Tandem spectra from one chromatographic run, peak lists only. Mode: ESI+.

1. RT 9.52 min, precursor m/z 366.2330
| m/z | rel. int. |
|---|---|
| 82.0234 | 10 |
| 114.0909 | 13 |
| 140.1142 | 14 |
| 149.1195 | 11 |
| 180.1775 | 11 |
| 212.0965 | 10 |
| 216.0854 | 9 |
| 241.7452 | 11 |
| 279.1281 | 14 |
| 292.1455 | 12 |
| 298.1324 | 16 |
| 301.7675 | 16 |
| 303.2467 | 14 |
| 305.2642 | 11 |
| 320.2248 | 13 |
| 325.7457 | 16 |
| 336.2238 | 12 |
| 338.2371 | 100 |
| 354.2423 | 14 |
| 356.2224 | 10 |
| 356.2512 | 36 |
| 366.2326 | 94 |

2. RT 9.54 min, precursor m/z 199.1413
| m/z | rel. int. |
|---|---|
| 96.9390 | 58 |
| 108.0904 | 100 |
| 114.9700 | 66 |
| 126.0895 | 61 |
| 126.1060 | 74 |
| 131.9633 | 39 |
| 136.9476 | 71 |
| 153.9548 | 50 |
| 158.0500 | 74 |
| 158.9577 | 63 |
| 163.1440 | 50 |
| 174.9918 | 55 |
| 181.1144 | 84 |
| 181.1304 | 84 |
| 182.1459 | 84 |

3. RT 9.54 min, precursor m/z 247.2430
| m/z | rel. int. |
|---|---|
| 81.0725 | 8 |
| 95.0501 | 8 |
| 95.0869 | 7 |
| 102.0919 | 6 |
| 107.0867 | 14 |
| 109.1025 | 8 |
| 111.1167 | 6 |
| 121.1012 | 8 |
| 122.0825 | 5 |
| 124.0869 | 6 |
| 125.1309 | 8 |
| 149.1309 | 14 |
| 163.1466 | 11 |
| 165.1565 | 8 |
| 177.1673 | 7 |
| 179.1323 | 7 |
| 207.1203 | 11 |
| 221.1464 | 6 |
| 247.2410 | 100 |

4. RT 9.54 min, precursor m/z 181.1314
| m/z | rel. int. |
|---|---|
| 113.9597 | 39 |
| 137.9644 | 100 |
| 141.9650 | 52 |
| 158.9652 | 48 |
| 163.1390 | 38 |
| 169.8467 | 46 |
| 170.1198 | 52 |
| 178.1000 | 20 |
| 178.7826 | 50 |
| 178.9167 | 55 |
| 179.0742 | 23 |
| 179.1335 | 43 |
| 181.1335 | 30 |

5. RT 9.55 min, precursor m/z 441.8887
| m/z | rel. int. |
|---|---|
| 143.9802 | 4 |
| 179.1321 | 6 |
| 188.0088 | 4 |
| 188.1371 | 8 |
| 254.9908 | 6 |
| 255.0994 | 4 |
| 282.2802 | 12 |
| 301.2538 | 91 |
| 301.7567 | 61 |
| 301.7983 | 4 |
| 302.2538 | 4 |
| 303.2437 | 7 |
| 304.2553 | 4 |
| 322.2637 | 4 |
| 337.2028 | 4 |
| 358.2799 | 4 |
| 377.2169 | 5 |
| 393.2314 | 7 |
| 423.2128 | 7 |
| 441.8896 | 100 |

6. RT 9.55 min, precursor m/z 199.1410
| m/z | rel. int. |
|---|---|
| 81.0568 | 60 |
| 83.0844 | 100 |
| 109.1035 | 81 |
| 113.0718 | 44 |
| 114.9698 | 44 |
| 116.9758 | 44 |
| 142.1152 | 42 |
| 144.0830 | 58 |
| 156.1739 | 46 |
| 156.9827 | 38 |
| 181.1581 | 35 |
| 185.0528 | 38 |
| 186.2381 | 88 |
| 190.0180 | 71 |

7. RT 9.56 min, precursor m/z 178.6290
| m/z | rel. int. |
|---|---|
| 119.0362 | 72 |
| 131.0073 | 41 |
| 145.9902 | 56 |
| 150.0625 | 59 |
| 157.0169 | 100 |

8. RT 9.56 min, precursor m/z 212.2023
| m/z | rel. int. |
|---|---|
| 98.0607 | 6 |
| 100.1137 | 8 |
| 105.0263 | 8 |
| 139.9869 | 8 |
| 141.9859 | 20 |
| 142.1183 | 11 |
| 142.9874 | 7 |
| 148.9595 | 9 |
| 156.1432 | 8 |
| 159.9925 | 12 |
| 172.0247 | 7 |
| 177.1675 | 9 |
| 178.1667 | 7 |
| 179.1048 | 9 |
| 182.1399 | 14 |
| 188.1378 | 23 |
| 190.0948 | 15 |
| 195.1702 | 29 |
| 196.1043 | 10 |
| 197.0184 | 12 |
| 200.0808 | 12 |
| 212.1987 | 100 |

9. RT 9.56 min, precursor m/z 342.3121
| m/z | rel. int. |
|---|---|
| 97.1021 | 7 |
| 135.1152 | 6 |
| 142.1161 | 5 |
| 163.0698 | 6 |
| 172.0121 | 4 |
| 178.8097 | 4 |
| 179.1325 | 12 |
| 241.1033 | 5 |
| 247.2522 | 7 |
| 273.1335 | 5 |
| 280.9264 | 4 |
| 282.2785 | 77 |
| 283.2815 | 7 |
| 284.2815 | 6 |
| 301.2549 | 100 |
| 301.3136 | 4 |
| 301.7570 | 36 |
| 302.2615 | 4 |
| 310.2607 | 8 |
| 321.7710 | 14 |
| 337.2166 | 7 |
| 340.1590 | 5 |

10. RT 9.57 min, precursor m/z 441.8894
| m/z | rel. int. |
|---|---|
| 90.9765 | 6 |
| 158.1471 | 8 |
| 179.1293 | 4 |
| 181.1343 | 6 |
| 189.1394 | 5 |
| 205.1486 | 5 |
| 248.2477 | 5 |
| 282.2849 | 13 |
| 299.7158 | 6 |
| 301.2529 | 100 |
| 301.7207 | 6 |
| 301.7549 | 29 |
| 303.7562 | 5 |
| 304.2729 | 7 |
| 319.2675 | 5 |
| 321.7614 | 6 |
| 337.2115 | 15 |
| 377.1993 | 9 |
| 377.2477 | 5 |
| 418.0221 | 4 |
| 439.4492 | 4 |
| 441.8927 | 40 |

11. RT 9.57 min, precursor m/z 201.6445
| m/z | rel. int. |
|---|---|
| 114.9449 | 55 |
| 125.9655 | 49 |
| 138.1232 | 24 |
| 159.9469 | 55 |
| 161.0972 | 38 |
| 169.1130 | 50 |
| 169.8445 | 55 |
| 170.1367 | 67 |
| 177.9550 | 22 |
| 178.0177 | 33 |
| 178.1185 | 38 |
| 178.8100 | 95 |
| 179.1303 | 91 |
| 179.9965 | 37 |
| 181.1308 | 76 |
| 187.1174 | 50 |
| 187.8127 | 41 |
| 188.1364 | 89 |
| 189.0645 | 24 |
| 190.1411 | 100 |
| 197.1358 | 36 |
| 199.1384 | 59 |

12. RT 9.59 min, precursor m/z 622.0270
| m/z | rel. int. |
|---|---|
| 140.9877 | 5 |
| 163.0819 | 9 |
| 195.0813 | 5 |
| 233.0797 | 8 |
| 241.0538 | 6 |
| 329.9514 | 5 |
| 337.1004 | 24 |
| 337.1627 | 18 |
| 338.1005 | 12 |
| 338.1681 | 15 |
| 339.1638 | 25 |
| 340.1601 | 8 |
| 341.1541 | 5 |
| 345.2354 | 8 |
| 384.2115 | 5 |
| 393.9593 | 6 |
| 479.4169 | 8 |
| 540.0099 | 8 |
| 541.0103 | 5 |
| 558.0080 | 5 |
| 619.3528 | 5 |
| 622.0266 | 100 |

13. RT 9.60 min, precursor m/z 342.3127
| m/z | rel. int. |
|---|---|
| 81.0710 | 9 |
| 83.0807 | 10 |
| 99.9891 | 8 |
| 109.1063 | 12 |
| 124.1107 | 9 |
| 163.0791 | 12 |
| 163.1429 | 8 |
| 170.1562 | 8 |
| 191.0195 | 15 |
| 198.1877 | 9 |
| 205.7593 | 11 |
| 224.2212 | 8 |
| 239.1170 | 8 |
| 268.1814 | 8 |
| 282.2794 | 100 |
| 301.2581 | 60 |
| 301.7576 | 13 |
| 310.2530 | 9 |
| 321.2236 | 17 |
| 322.2828 | 8 |
| 337.2016 | 18 |
| 339.2196 | 9 |

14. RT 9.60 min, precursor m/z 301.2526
| m/z | rel. int. |
|---|---|
| 83.0863 | 7 |
| 84.0426 | 8 |
| 90.9729 | 10 |
| 112.1241 | 7 |
| 114.0881 | 8 |
| 135.0058 | 9 |
| 141.1608 | 11 |
| 152.9721 | 7 |
| 161.1344 | 11 |
| 167.1492 | 11 |
| 198.1842 | 7 |
| 220.8826 | 10 |
| 228.0245 | 8 |
| 230.1147 | 9 |
| 253.8739 | 7 |
| 253.9040 | 7 |
| 266.2525 | 10 |
| 274.8882 | 9 |
| 282.2798 | 100 |
| 283.2787 | 8 |
| 284.2857 | 12 |
| 301.2493 | 52 |

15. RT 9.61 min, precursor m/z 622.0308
| m/z | rel. int. |
|---|---|
| 164.9613 | 6 |
| 202.0260 | 6 |
| 207.0207 | 6 |
| 210.1375 | 8 |
| 274.9257 | 10 |
| 285.9485 | 7 |
| 286.1393 | 7 |
| 294.1196 | 7 |
| 304.2779 | 9 |
| 311.9619 | 8 |
| 313.2604 | 11 |
| 331.9633 | 9 |
| 337.1084 | 35 |
| 337.1668 | 8 |
| 338.1094 | 22 |
| 393.9824 | 6 |
| 396.8345 | 6 |
| 445.0312 | 8 |
| 475.9948 | 6 |
| 478.9944 | 8 |
| 540.0085 | 11 |
| 622.0268 | 100 |

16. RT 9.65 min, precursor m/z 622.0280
| m/z | rel. int. |
|---|---|
| 105.0350 | 4 |
| 162.0282 | 4 |
| 222.0855 | 4 |
| 229.9230 | 4 |
| 243.9395 | 4 |
| 248.9259 | 4 |
| 254.9087 | 7 |
| 270.9887 | 4 |
| 315.7335 | 4 |
| 332.9427 | 6 |
| 337.1066 | 12 |
| 338.1111 | 7 |
| 366.2364 | 4 |
| 390.9601 | 4 |
| 408.6919 | 5 |
| 418.0718 | 4 |
| 449.1707 | 4 |
| 475.9860 | 6 |
| 521.2449 | 4 |
| 521.4437 | 4 |
| 540.0046 | 6 |
| 622.0292 | 100 |

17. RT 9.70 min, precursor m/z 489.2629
| m/z | rel. int. |
|---|---|
| 163.0282 | 4 |
| 185.0278 | 7 |
| 190.0432 | 4 |
| 205.1188 | 6 |
| 216.9154 | 4 |
| 227.9673 | 4 |
| 231.0266 | 4 |
| 241.2018 | 5 |
| 278.8792 | 5 |
| 329.8643 | 4 |
| 337.1364 | 17 |
| 338.1504 | 8 |
| 350.8457 | 4 |
| 368.3804 | 5 |
| 374.3867 | 6 |
| 394.4757 | 6 |
| 397.9052 | 4 |
| 411.7315 | 5 |
| 419.9781 | 4 |
| 433.7822 | 4 |
| 452.9124 | 5 |
| 489.2607 | 100 |

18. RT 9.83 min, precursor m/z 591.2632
| m/z | rel. int. |
|---|---|
| 113.0009 | 2 |
| 383.2320 | 2 |
| 444.2295 | 3 |
| 444.9620 | 2 |
| 446.2441 | 2 |
| 458.2361 | 3 |
| 459.2534 | 3 |
| 463.2480 | 2 |
| 474.2412 | 3 |
| 485.2513 | 4 |
| 487.2503 | 12 |
| 488.2487 | 3 |
| 489.2143 | 2 |
| 500.8370 | 2 |
| 502.2308 | 3 |
| 503.2360 | 2 |
| 527.8283 | 2 |
| 531.2394 | 9 |
| 532.2581 | 4 |
| 533.2499 | 5 |
| 589.2393 | 6 |
| 591.2605 | 100 |

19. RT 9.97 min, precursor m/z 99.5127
| m/z | rel. int. |
|---|---|
| 91.5047 | 52 |
| 97.0096 | 84 |
| 98.0048 | 36 |
| 99.5151 | 100 |

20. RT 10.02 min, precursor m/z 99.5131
| m/z | rel. int. |
|---|---|
| 92.9473 | 22 |
| 97.0096 | 100 |
| 99.5135 | 92 |

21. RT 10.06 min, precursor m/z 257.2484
| m/z | rel. int. |
|---|---|
| 81.0747 | 10 |
| 83.0868 | 7 |
| 85.1013 | 16 |
| 89.0614 | 7 |
| 95.0854 | 10 |
| 97.0625 | 9 |
| 103.0746 | 12 |
| 116.9711 | 9 |
| 139.9908 | 5 |
| 145.9367 | 7 |
| 150.1345 | 7 |
| 164.1111 | 6 |
| 186.1875 | 8 |
| 209.9688 | 7 |
| 215.1469 | 7 |
| 222.8766 | 8 |
| 227.2015 | 5 |
| 233.9014 | 9 |
| 251.8822 | 5 |
| 251.9451 | 9 |
| 252.2294 | 6 |
| 257.2456 | 100 |

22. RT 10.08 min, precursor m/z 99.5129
| m/z | rel. int. |
|---|---|
| 87.0064 | 80 |
| 88.0078 | 50 |
| 96.0048 | 59 |
| 97.0100 | 100 |
| 97.0284 | 24 |
| 98.0079 | 24 |

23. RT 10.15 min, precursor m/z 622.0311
| m/z | rel. int. |
|---|---|
| 140.0604 | 5 |
| 149.9478 | 5 |
| 171.0605 | 5 |
| 174.0183 | 5 |
| 243.9420 | 5 |
| 244.9345 | 6 |
| 248.0003 | 5 |
| 287.9487 | 5 |
| 302.8256 | 4 |
| 311.0074 | 5 |
| 331.9583 | 9 |
| 415.9782 | 5 |
| 455.9780 | 6 |
| 474.3025 | 6 |
| 475.9926 | 12 |
| 488.6862 | 7 |
| 528.2645 | 5 |
| 558.3293 | 4 |
| 560.6140 | 5 |
| 577.0174 | 5 |
| 598.9750 | 4 |
| 622.0250 | 100 |

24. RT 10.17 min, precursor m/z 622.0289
| m/z | rel. int. |
|---|---|
| 172.9866 | 6 |
| 191.9562 | 6 |
| 204.1513 | 8 |
| 248.9865 | 13 |
| 267.9432 | 6 |
| 269.9304 | 6 |
| 283.9605 | 7 |
| 285.9377 | 10 |
| 287.9478 | 10 |
| 288.9261 | 8 |
| 290.9277 | 5 |
| 338.1081 | 6 |
| 372.0108 | 5 |
| 433.8257 | 5 |
| 463.6669 | 7 |
| 514.0123 | 8 |
| 529.6922 | 7 |
| 535.6947 | 5 |
| 547.3251 | 7 |
| 585.7946 | 7 |
| 603.0194 | 5 |
| 622.0290 | 100 |

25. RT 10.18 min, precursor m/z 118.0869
| m/z | rel. int. |
|---|---|
| 76.0434 | 2 |
| 118.0869 | 100 |

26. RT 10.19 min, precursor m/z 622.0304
| m/z | rel. int. |
|---|---|
| 95.0856 | 6 |
| 107.9685 | 6 |
| 168.0041 | 5 |
| 169.1174 | 6 |
| 183.9558 | 5 |
| 227.9349 | 10 |
| 247.9317 | 6 |
| 253.9753 | 5 |
| 331.9462 | 9 |
| 332.9450 | 5 |
| 333.9586 | 8 |
| 351.9550 | 7 |
| 355.0556 | 5 |
| 357.1042 | 6 |
| 373.9659 | 6 |
| 393.9707 | 8 |
| 396.1789 | 6 |
| 519.5082 | 10 |
| 540.0099 | 13 |
| 573.0355 | 8 |
| 573.4149 | 6 |
| 622.0269 | 100 |

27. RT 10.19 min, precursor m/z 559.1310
| m/z | rel. int. |
|---|---|
| 223.0672 | 10 |
| 224.0646 | 5 |
| 226.0511 | 5 |
| 227.0421 | 4 |
| 232.1369 | 4 |
| 281.0539 | 6 |
| 282.0444 | 4 |
| 283.0503 | 3 |
| 285.0117 | 4 |
| 286.0119 | 6 |
| 287.0093 | 5 |
| 297.0851 | 4 |
| 299.0685 | 4 |
| 301.0581 | 6 |
| 357.0713 | 13 |
| 372.1045 | 4 |
| 373.0180 | 4 |
| 373.1023 | 17 |
| 374.1034 | 6 |
| 473.7995 | 4 |
| 551.3841 | 7 |
| 559.1321 | 100 |

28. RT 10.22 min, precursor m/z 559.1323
| m/z | rel. int. |
|---|---|
| 223.0681 | 3 |
| 224.0661 | 6 |
| 225.0396 | 3 |
| 225.0661 | 13 |
| 227.0444 | 9 |
| 284.3024 | 4 |
| 286.0032 | 3 |
| 287.0097 | 8 |
| 299.0483 | 4 |
| 299.0832 | 4 |
| 300.0695 | 3 |
| 301.0592 | 9 |
| 306.2767 | 4 |
| 355.0636 | 3 |
| 357.0681 | 8 |
| 358.0670 | 4 |
| 361.0292 | 3 |
| 371.0990 | 7 |
| 372.1034 | 5 |
| 373.1037 | 16 |
| 374.0955 | 3 |
| 559.1302 | 100 |

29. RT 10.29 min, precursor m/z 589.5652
| m/z | rel. int. |
|---|---|
| 158.9779 | 12 |
| 184.8902 | 7 |
| 220.9348 | 9 |
| 267.1933 | 9 |
| 270.9016 | 9 |
| 301.0124 | 8 |
| 304.2699 | 9 |
| 306.2771 | 100 |
| 307.2847 | 35 |
| 336.1461 | 8 |
| 366.1311 | 8 |
| 387.0351 | 11 |
| 389.8507 | 8 |
| 454.1035 | 8 |
| 470.1031 | 9 |
| 476.7341 | 8 |
| 526.7579 | 10 |
| 530.6518 | 8 |
| 541.7283 | 7 |
| 545.6279 | 11 |
| 547.1241 | 8 |
| 587.8766 | 15 |

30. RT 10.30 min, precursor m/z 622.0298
| m/z | rel. int. |
|---|---|
| 140.0707 | 4 |
| 159.0086 | 4 |
| 165.1392 | 7 |
| 184.8878 | 5 |
| 247.9399 | 5 |
| 253.8768 | 4 |
| 274.9355 | 9 |
| 295.2284 | 7 |
| 337.1163 | 10 |
| 337.1754 | 4 |
| 350.7847 | 5 |
| 351.9571 | 11 |
| 393.9717 | 11 |
| 402.9326 | 5 |
| 413.9908 | 4 |
| 418.3828 | 5 |
| 488.7147 | 4 |
| 521.3869 | 5 |
| 540.0048 | 8 |
| 619.0624 | 4 |
| 620.4011 | 4 |
| 622.0258 | 100 |

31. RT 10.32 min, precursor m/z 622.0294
| m/z | rel. int. |
|---|---|
| 125.9924 | 6 |
| 149.9424 | 5 |
| 175.1310 | 11 |
| 228.9170 | 5 |
| 243.9304 | 6 |
| 245.9550 | 10 |
| 314.8082 | 5 |
| 318.9628 | 5 |
| 325.0655 | 5 |
| 395.9665 | 12 |
| 433.7987 | 5 |
| 448.7207 | 5 |
| 477.2320 | 5 |
| 478.0001 | 8 |
| 539.9499 | 5 |
| 540.0032 | 11 |
| 548.6098 | 6 |
| 556.7314 | 6 |
| 565.3696 | 6 |
| 587.8151 | 5 |
| 619.4088 | 9 |
| 622.0264 | 100 |

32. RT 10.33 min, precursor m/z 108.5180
| m/z | rel. int. |
|---|---|
| 87.0051 | 23 |
| 90.9484 | 23 |
| 98.0146 | 100 |

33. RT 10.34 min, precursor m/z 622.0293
| m/z | rel. int. |
|---|---|
| 126.0208 | 6 |
| 204.9738 | 5 |
| 206.9724 | 5 |
| 227.9638 | 7 |
| 245.9413 | 8 |
| 287.9410 | 7 |
| 295.9756 | 7 |
| 309.8695 | 6 |
| 329.9598 | 5 |
| 412.7322 | 6 |
| 447.7373 | 5 |
| 451.0202 | 5 |
| 463.2791 | 6 |
| 477.9898 | 11 |
| 490.6559 | 5 |
| 527.7076 | 8 |
| 539.9996 | 10 |
| 567.7186 | 7 |
| 574.6706 | 5 |
| 575.6079 | 10 |
| 602.2495 | 6 |
| 622.0295 | 100 |

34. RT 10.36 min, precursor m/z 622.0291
| m/z | rel. int. |
|---|---|
| 143.9825 | 5 |
| 155.0165 | 5 |
| 245.9372 | 5 |
| 246.0034 | 9 |
| 247.9285 | 12 |
| 255.1744 | 5 |
| 288.9540 | 7 |
| 290.9317 | 5 |
| 337.0856 | 5 |
| 351.9770 | 8 |
| 377.0341 | 6 |
| 393.9648 | 7 |
| 413.9816 | 10 |
| 415.7298 | 7 |
| 477.9928 | 7 |
| 490.3813 | 9 |
| 496.0023 | 9 |
| 539.8802 | 6 |
| 539.9803 | 10 |
| 550.7156 | 7 |
| 567.4150 | 7 |
| 622.0283 | 100 |

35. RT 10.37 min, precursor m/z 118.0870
| m/z | rel. int. |
|---|---|
| 94.9442 | 12 |
| 118.0868 | 100 |

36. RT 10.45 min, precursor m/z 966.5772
| m/z | rel. int. |
|---|---|
| 379.1676 | 5 |
| 657.2729 | 100 |
| 658.2726 | 54 |
| 659.2737 | 11 |

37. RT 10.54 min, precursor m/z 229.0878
| m/z | rel. int. |
|---|---|
| 118.9644 | 7 |
| 143.0538 | 8 |
| 144.0567 | 8 |
| 147.0437 | 5 |
| 163.9345 | 8 |
| 163.9661 | 23 |
| 175.0039 | 13 |
| 175.0342 | 10 |
| 176.0435 | 10 |
| 181.9455 | 10 |
| 181.9664 | 6 |
| 186.9611 | 13 |
| 187.0757 | 10 |
| 204.9617 | 17 |
| 206.0154 | 11 |
| 213.0539 | 7 |
| 229.0886 | 100 |

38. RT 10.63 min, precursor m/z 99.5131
| m/z | rel. int. |
|---|---|
| 78.9970 | 23 |
| 88.0053 | 67 |
| 90.9526 | 25 |
| 93.9557 | 22 |
| 97.0082 | 100 |

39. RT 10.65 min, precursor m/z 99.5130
| m/z | rel. int. |
|---|---|
| 88.0048 | 27 |
| 95.9915 | 11 |
| 97.0102 | 100 |
| 97.0335 | 12 |

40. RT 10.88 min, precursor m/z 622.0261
| m/z | rel. int. |
|---|---|
| 82.9471 | 3 |
| 149.9454 | 4 |
| 177.0192 | 5 |
| 236.1489 | 4 |
| 242.9358 | 5 |
| 245.9416 | 7 |
| 246.9267 | 4 |
| 248.9194 | 4 |
| 251.7949 | 3 |
| 265.9433 | 4 |
| 287.9501 | 11 |
| 289.9405 | 10 |
| 290.0022 | 5 |
| 413.9806 | 5 |
| 443.1992 | 4 |
| 477.9735 | 5 |
| 558.0282 | 7 |
| 577.0171 | 4 |
| 592.6787 | 4 |
| 592.7930 | 4 |
| 601.4159 | 5 |
| 622.0280 | 100 |

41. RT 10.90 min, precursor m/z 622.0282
| m/z | rel. int. |
|---|---|
| 123.0420 | 6 |
| 126.0539 | 5 |
| 139.1090 | 6 |
| 140.0689 | 6 |
| 152.9779 | 5 |
| 219.1175 | 6 |
| 241.9473 | 6 |
| 246.9234 | 6 |
| 247.9335 | 6 |
| 265.1470 | 11 |
| 271.9230 | 8 |
| 291.9395 | 6 |
| 351.9613 | 12 |
| 378.9156 | 6 |
| 393.9685 | 7 |
| 415.9705 | 9 |
| 438.7032 | 5 |
| 480.0000 | 5 |
| 540.0055 | 9 |
| 550.2178 | 6 |
| 558.7017 | 5 |
| 622.0253 | 100 |

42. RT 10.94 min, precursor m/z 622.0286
| m/z | rel. int. |
|---|---|
| 117.0901 | 6 |
| 122.9991 | 6 |
| 131.0834 | 6 |
| 181.1290 | 9 |
| 217.9427 | 11 |
| 249.0023 | 6 |
| 264.9377 | 7 |
| 265.9333 | 8 |
| 284.8289 | 6 |
| 290.9308 | 21 |
| 291.9452 | 10 |
| 319.2177 | 8 |
| 331.9588 | 6 |
| 353.9421 | 6 |
| 366.7402 | 6 |
| 393.7430 | 6 |
| 417.0263 | 5 |
| 506.2277 | 5 |
| 533.2712 | 7 |
| 568.2309 | 6 |
| 592.2762 | 6 |
| 622.0293 | 100 |

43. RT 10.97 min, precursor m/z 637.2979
| m/z | rel. int. |
|---|---|
| 194.0234 | 13 |
| 321.9089 | 12 |
| 331.6928 | 19 |
| 392.8520 | 13 |
| 422.2516 | 20 |
| 423.2449 | 14 |
| 430.7516 | 13 |
| 432.7523 | 13 |
| 477.2283 | 18 |
| 485.2427 | 26 |
| 486.1653 | 14 |
| 518.2052 | 14 |
| 529.7523 | 13 |
| 559.2303 | 25 |
| 559.2709 | 54 |
| 559.5500 | 13 |
| 560.2714 | 27 |
| 587.2739 | 13 |
| 619.2983 | 50 |
| 620.2877 | 30 |
| 621.2838 | 14 |
| 637.2996 | 100 |

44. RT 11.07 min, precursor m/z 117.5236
| m/z | rel. int. |
|---|---|
| 76.9315 | 77 |
| 94.9460 | 60 |
| 102.9448 | 73 |
| 107.0203 | 100 |
| 112.9522 | 70 |

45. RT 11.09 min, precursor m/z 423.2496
| m/z | rel. int. |
|---|---|
| 125.0660 | 14 |
| 159.0341 | 12 |
| 189.0171 | 15 |
| 203.0243 | 13 |
| 271.1307 | 14 |
| 312.1388 | 12 |
| 329.0989 | 13 |
| 343.1832 | 22 |
| 354.9505 | 17 |
| 359.2093 | 78 |
| 361.2104 | 17 |
| 377.2217 | 97 |
| 378.2198 | 22 |
| 379.2150 | 29 |
| 382.2241 | 28 |
| 395.2340 | 100 |
| 396.2333 | 35 |
| 397.2384 | 23 |
| 400.2357 | 64 |
| 401.2330 | 18 |
| 402.2284 | 23 |
| 418.2470 | 15 |

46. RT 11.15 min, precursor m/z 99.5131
| m/z | rel. int. |
|---|---|
| 74.9386 | 17 |
| 88.0088 | 20 |
| 92.9503 | 13 |
| 96.9398 | 22 |
| 97.0124 | 100 |
| 97.9970 | 13 |

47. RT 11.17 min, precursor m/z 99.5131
| m/z | rel. int. |
|---|---|
| 79.0014 | 24 |
| 88.0075 | 14 |
| 88.0205 | 12 |
| 89.0052 | 16 |
| 93.8885 | 12 |
| 96.9878 | 9 |
| 97.0096 | 100 |
| 98.0111 | 8 |

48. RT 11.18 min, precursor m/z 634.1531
| m/z | rel. int. |
|---|---|
| 87.0440 | 22 |
| 223.0606 | 15 |
| 270.9823 | 12 |
| 274.8139 | 12 |
| 283.0272 | 25 |
| 289.0052 | 15 |
| 337.0937 | 12 |
| 355.0703 | 14 |
| 357.0641 | 26 |
| 360.9982 | 14 |
| 372.0940 | 15 |
| 373.1095 | 16 |
| 374.1039 | 19 |
| 381.8073 | 12 |
| 446.0999 | 24 |
| 535.3221 | 17 |
| 548.7190 | 17 |
| 574.1189 | 18 |
| 608.1248 | 17 |
| 623.7891 | 16 |
| 631.0951 | 14 |
| 634.1510 | 100 |

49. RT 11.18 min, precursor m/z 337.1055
| m/z | rel. int. |
|---|---|
| 147.1176 | 4 |
| 163.1536 | 10 |
| 168.8629 | 13 |
| 188.0229 | 7 |
| 214.8844 | 9 |
| 221.1203 | 7 |
| 222.1872 | 9 |
| 290.8927 | 7 |
| 293.9985 | 5 |
| 307.8868 | 8 |
| 312.8719 | 5 |
| 319.2788 | 8 |
| 334.9511 | 5 |
| 335.2682 | 11 |
| 337.1080 | 100 |

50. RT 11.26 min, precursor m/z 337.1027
| m/z | rel. int. |
|---|---|
| 86.0591 | 10 |
| 126.1247 | 9 |
| 170.8879 | 6 |
| 199.1440 | 9 |
| 242.8724 | 10 |
| 261.2202 | 5 |
| 289.2495 | 9 |
| 291.1938 | 11 |
| 291.8806 | 8 |
| 333.9006 | 6 |
| 335.2978 | 17 |
| 337.1039 | 100 |

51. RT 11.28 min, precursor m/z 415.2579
| m/z | rel. int. |
|---|---|
| 83.0878 | 11 |
| 106.0400 | 13 |
| 109.0299 | 13 |
| 151.9868 | 14 |
| 158.0120 | 12 |
| 169.0045 | 12 |
| 171.9951 | 12 |
| 184.0335 | 11 |
| 200.9769 | 13 |
| 232.0347 | 13 |
| 258.0710 | 12 |
| 261.9026 | 13 |
| 348.1224 | 11 |
| 374.1021 | 12 |
| 386.2710 | 15 |
| 393.7421 | 17 |
| 394.7398 | 59 |
| 395.2390 | 23 |
| 397.7311 | 12 |
| 403.7516 | 100 |
| 404.2448 | 18 |
| 415.2619 | 13 |

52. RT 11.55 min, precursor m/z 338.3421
| m/z | rel. int. |
|---|---|
| 81.0691 | 14 |
| 95.0851 | 23 |
| 99.0801 | 12 |
| 109.0996 | 9 |
| 133.1103 | 13 |
| 138.1379 | 12 |
| 153.1687 | 11 |
| 171.1583 | 12 |
| 177.1606 | 11 |
| 180.8737 | 8 |
| 184.8873 | 9 |
| 200.8895 | 8 |
| 218.7715 | 12 |
| 254.8670 | 9 |
| 263.0312 | 15 |
| 266.2791 | 13 |
| 293.1585 | 10 |
| 304.3067 | 9 |
| 320.7458 | 13 |
| 321.3099 | 15 |
| 321.7454 | 9 |
| 338.3456 | 100 |

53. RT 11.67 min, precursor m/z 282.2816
| m/z | rel. int. |
|---|---|
| 98.0956 | 7 |
| 111.0784 | 8 |
| 125.0962 | 8 |
| 128.1138 | 17 |
| 143.1429 | 7 |
| 153.1346 | 7 |
| 180.9194 | 10 |
| 198.1907 | 8 |
| 207.8834 | 8 |
| 225.9002 | 11 |
| 233.9020 | 12 |
| 236.8818 | 9 |
| 240.2737 | 13 |
| 243.8895 | 14 |
| 247.2302 | 8 |
| 258.8984 | 11 |
| 261.8190 | 7 |
| 261.8946 | 9 |
| 265.2036 | 7 |
| 265.2581 | 13 |
| 279.8612 | 9 |
| 282.2775 | 100 |

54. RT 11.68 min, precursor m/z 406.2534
| m/z | rel. int. |
|---|---|
| 85.0259 | 14 |
| 145.0493 | 20 |
| 171.0328 | 7 |
| 202.0446 | 9 |
| 216.0095 | 8 |
| 234.0261 | 7 |
| 246.0758 | 10 |
| 376.7637 | 12 |
| 384.2350 | 11 |
| 384.7396 | 15 |
| 385.6941 | 15 |
| 385.7381 | 58 |
| 386.2512 | 18 |
| 386.7380 | 11 |
| 387.2381 | 7 |
| 390.0588 | 7 |
| 394.7476 | 100 |
| 395.2512 | 25 |
| 395.7484 | 22 |
| 396.2448 | 16 |
| 396.7341 | 8 |
| 406.2527 | 21 |

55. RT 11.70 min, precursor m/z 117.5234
| m/z | rel. int. |
|---|---|
| 74.9381 | 100 |
| 115.0543 | 94 |

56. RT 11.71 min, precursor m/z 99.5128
| m/z | rel. int. |
|---|---|
| 88.0057 | 55 |
| 89.0037 | 15 |
| 96.9935 | 16 |
| 97.0104 | 100 |

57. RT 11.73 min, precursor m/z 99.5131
| m/z | rel. int. |
|---|---|
| 74.9371 | 20 |
| 88.0054 | 100 |
| 92.9469 | 20 |
| 97.0130 | 48 |

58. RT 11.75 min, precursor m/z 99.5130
| m/z | rel. int. |
|---|---|
| 74.9375 | 11 |
| 88.0066 | 52 |
| 89.0048 | 20 |
| 97.0105 | 100 |

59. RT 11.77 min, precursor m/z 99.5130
| m/z | rel. int. |
|---|---|
| 83.9999 | 12 |
| 88.0048 | 33 |
| 92.9487 | 8 |
| 97.0105 | 100 |
| 98.0115 | 20 |

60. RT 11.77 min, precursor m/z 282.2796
| m/z | rel. int. |
|---|---|
| 85.1043 | 17 |
| 121.1036 | 13 |
| 156.1355 | 12 |
| 163.1481 | 10 |
| 170.1567 | 12 |
| 217.8669 | 8 |
| 228.9004 | 25 |
| 230.8972 | 10 |
| 233.8988 | 16 |
| 238.8770 | 25 |
| 243.8907 | 15 |
| 248.2464 | 9 |
| 256.8861 | 10 |
| 257.9526 | 7 |
| 258.8998 | 15 |
| 259.8275 | 9 |
| 261.8464 | 11 |
| 261.8949 | 27 |
| 264.2424 | 8 |
| 279.8455 | 9 |
| 279.9064 | 24 |
| 282.2822 | 100 |

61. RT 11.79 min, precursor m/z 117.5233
| m/z | rel. int. |
|---|---|
| 104.9422 | 100 |

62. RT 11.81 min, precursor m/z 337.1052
| m/z | rel. int. |
|---|---|
| 82.0311 | 10 |
| 83.0108 | 8 |
| 87.0420 | 10 |
| 95.0862 | 10 |
| 149.1310 | 6 |
| 163.8941 | 8 |
| 186.8871 | 8 |
| 208.8856 | 5 |
| 220.8895 | 5 |
| 295.8654 | 11 |
| 318.2479 | 7 |
| 321.3208 | 10 |
| 337.1050 | 100 |

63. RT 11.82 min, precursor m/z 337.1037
| m/z | rel. int. |
|---|---|
| 121.1028 | 8 |
| 128.1461 | 5 |
| 165.1669 | 6 |
| 190.9035 | 6 |
| 200.8589 | 7 |
| 200.9550 | 7 |
| 207.2116 | 7 |
| 226.0254 | 6 |
| 240.0898 | 9 |
| 252.1396 | 6 |
| 252.8578 | 6 |
| 269.9183 | 6 |
| 288.8799 | 9 |
| 292.9038 | 6 |
| 294.3144 | 6 |
| 314.8723 | 6 |
| 321.3202 | 7 |
| 335.2751 | 10 |
| 337.1004 | 100 |

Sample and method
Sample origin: Citrus sinensis
Mass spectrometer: maXis 4G
Preparation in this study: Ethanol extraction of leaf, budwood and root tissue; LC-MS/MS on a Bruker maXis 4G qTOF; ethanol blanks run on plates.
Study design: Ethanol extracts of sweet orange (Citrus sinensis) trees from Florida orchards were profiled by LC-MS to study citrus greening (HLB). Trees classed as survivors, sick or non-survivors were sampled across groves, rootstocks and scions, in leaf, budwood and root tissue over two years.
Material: Budwood
Genotype: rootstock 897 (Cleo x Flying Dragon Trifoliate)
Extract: ethanol
Strain: Ruby Red scion
Health: Sick
Disease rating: 4
Setting: orchard grove
Data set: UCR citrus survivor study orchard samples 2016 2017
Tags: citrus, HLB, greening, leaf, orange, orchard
